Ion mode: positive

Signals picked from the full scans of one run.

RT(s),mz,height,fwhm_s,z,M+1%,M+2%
966,644.611,3.7e1,9,-,-,-
966,546.509,2.9e1,8,-,-,-
966,508.493,2.8e1,9,-,-,-
966,357.261,2.8e1,3,-,-,-
966,661.652,2.3e1,3,-,-,-
966,615.590,2.1e1,3,-,-,-
966,803.542,1.9e1,2,-,-,-
966,102.132,1.9e1,9,-,-,-
966,514.532,1.8e1,6,-,-,-
967,588.556,4.5e1,6,-,-,-
967,569.595,2.5e1,5,-,-,-
967,603.575,2.5e1,17,-,-,-
967,339.353,2.0e1,7,-,-,-
967,507.467,1.6e1,6,-,-,-
967,620.620,6.1e1,20,-,-,-
967,675.668,2.1e1,4,-,-,-
967,541.560,1.8e1,10,-,-,-
967,500.527,1.4e1,5,-,-,-
968,608.611,6.0e1,10,-,-,-
968,562.532,4.7e1,5,-,-,-
968,524.514,4.6e1,10,-,-,-
968,802.544,4.3e1,12,-,-,-
968,510.499,2.9e1,8,-,-,-
968,642.610,2.6e1,9,-,-,-
968,535.495,2.5e1,5,-,-,-
968,631.598,2.5e1,7,-,-,-
968,407.331,2.2e1,4,-,-,-
968,672.425,1.9e1,4,-,-,-
968,576.557,4.9e1,11,-,-,-
968,624.635,3.5e1,3,1,58,-
968,633.616,2.6e1,5,-,-,-
968,555.578,2.4e1,8,-,-,-
968,484.500,1.8e1,5,-,-,-
968,706.718,1.7e1,4,-,-,-
969,582.592,5.0e1,2,-,-,-
969,565.547,3.5e1,9,-,-,-
969,567.572,3.5e1,18,-,-,-
969,676.674,3.4e1,13,-,-,-
969,600.555,2.8e1,2,-,-,-
969,496.485,2.7e1,5,-,-,-
